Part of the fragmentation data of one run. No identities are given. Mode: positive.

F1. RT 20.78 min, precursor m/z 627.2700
453.2191=40
467.2357=51
468.2436=29
495.2675=47
505.2493=36
523.2602=51
525.2397=27
539.2577=36
540.2631=100
567.2684=61

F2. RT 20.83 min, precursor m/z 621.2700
473.2308=46
474.2413=100
475.2480=30
489.2244=28
490.2328=29
499.2108=26
500.2188=27
517.2682=19
534.2401=46
545.2544=22

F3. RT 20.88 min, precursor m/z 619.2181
472.2246=56
473.2297=100
488.2145=48
498.2011=35
499.2089=38
515.2509=52
516.2561=43
533.2275=53
543.2397=51
559.2357=36

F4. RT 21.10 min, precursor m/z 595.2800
461.2268=6
462.2335=11
463.2404=6
507.2423=6
533.2701=6
534.2592=19
535.1613=4
535.1955=8
535.2611=100
567.2898=5

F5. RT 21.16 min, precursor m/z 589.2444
471.2305=9
472.2371=7
485.2344=39
501.2292=9
513.2296=10
529.1595=9
529.2393=100
530.2467=44
557.2346=16

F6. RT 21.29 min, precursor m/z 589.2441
484.2277=31
485.2337=79
486.2395=50
502.2508=19
513.2448=100
514.2331=38
529.2411=52
530.2450=25
545.2731=50
546.2764=20

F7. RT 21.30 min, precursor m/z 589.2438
457.2372=19
483.2165=13
484.2273=26
485.2336=62
486.2419=24
489.2292=13
502.2373=19
513.2433=100
529.2394=60
545.2722=55

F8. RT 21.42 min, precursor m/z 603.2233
456.2311=3
471.2175=12
472.2246=9
484.2022=5
499.1216=5
499.1540=9
499.2124=100
500.2165=21
544.2281=3

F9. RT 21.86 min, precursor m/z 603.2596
471.2274=10
472.2363=6
483.2275=8
485.2333=41
501.2296=11
515.2532=5
543.1712=6
543.2391=100
544.2472=27
571.2515=8

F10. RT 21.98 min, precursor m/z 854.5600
86.0962=17
87.0996=4
98.9840=3
124.9998=17
184.0734=100
185.0771=27
186.0782=10

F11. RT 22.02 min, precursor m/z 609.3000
461.2289=7
462.2328=9
463.2398=9
495.1571=8
547.2883=5
548.2728=14
549.1726=5
549.2091=9
549.2766=100
577.2740=4

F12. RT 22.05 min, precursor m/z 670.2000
236.1489=9
495.1609=7
496.1515=100
508.1136=6
521.1322=6
522.1310=80
523.1341=85
524.1421=11
582.1899=6
610.2028=46

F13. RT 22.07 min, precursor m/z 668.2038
144.1020=15
236.1492=100
432.3328=17
444.3303=10
446.3478=27
458.3472=15
472.3638=14
494.1665=25
521.1511=32
608.2069=15

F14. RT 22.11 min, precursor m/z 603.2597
482.2057=35
483.2145=73
484.2225=100
485.2316=86
486.2377=23
515.2520=53
516.2538=51
542.2432=61
543.2537=93
544.2584=31

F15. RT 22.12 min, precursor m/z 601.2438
481.2025=45
482.2095=57
483.2176=92
484.2220=34
487.2131=23
513.2487=29
514.2416=54
541.2237=77
542.2275=34
601.2450=100

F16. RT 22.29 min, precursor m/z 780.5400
86.0962=17
87.1000=4
104.1075=4
124.9996=12
184.0732=100
185.0190=2
185.0768=30
186.0775=11

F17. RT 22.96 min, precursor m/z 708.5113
236.1493=24
327.0779=4
328.0811=4
383.1407=8
439.2033=36
472.3640=12
495.1758=4
495.2060=7
495.2659=100
551.3455=20

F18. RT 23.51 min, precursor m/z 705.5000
71.0833=8
71.0873=7
85.0980=3
85.1032=6
327.0781=100
328.0814=27
453.2188=35
454.2226=17
579.3588=7
580.3638=5

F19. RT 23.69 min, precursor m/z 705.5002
71.0833=8
71.0873=7
85.0980=5
85.1032=7
327.0779=100
328.0811=24
453.2186=41
454.2219=15
579.3593=8
580.3600=5

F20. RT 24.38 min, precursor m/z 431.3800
136.0877=2
164.0834=46
165.0913=100
166.0945=53
167.0968=4
205.1223=9
206.1262=10
431.3840=38

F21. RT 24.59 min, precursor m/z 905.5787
493.2223=10
567.1888=9
567.2785=100
568.2816=50
595.2759=14
596.2791=9
626.2974=25
627.2006=12
627.3056=98
628.3080=43

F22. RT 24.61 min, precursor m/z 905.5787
494.2368=11
567.2797=100
568.1964=11
568.2840=71
595.2772=15
596.2781=11
626.2975=22
627.2031=14
627.3069=96
628.3095=74

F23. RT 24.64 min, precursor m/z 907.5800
353.8039=10
494.2379=11
567.2783=39
568.2808=81
569.2841=61
597.2810=11
627.3046=29
628.2050=14
628.3070=100
629.3130=73

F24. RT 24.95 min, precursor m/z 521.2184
172.9523=21
190.9628=20
210.9679=10
228.9785=45
246.9892=30
311.1895=35
329.2006=13
429.1708=10
447.1821=100
465.1921=13

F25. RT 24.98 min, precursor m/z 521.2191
172.9522=17
190.9627=18
210.9678=10
228.9783=41
246.9890=27
311.1893=32
329.1999=11
429.1693=12
447.1817=100
465.1933=11

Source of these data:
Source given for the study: environmental samples
Instrument: Q Exactive
Preparation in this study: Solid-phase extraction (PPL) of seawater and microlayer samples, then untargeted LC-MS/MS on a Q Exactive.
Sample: setting: seaspray mesocosm; material: total organic matter; extract: solid-phase extraction (PPL)
Data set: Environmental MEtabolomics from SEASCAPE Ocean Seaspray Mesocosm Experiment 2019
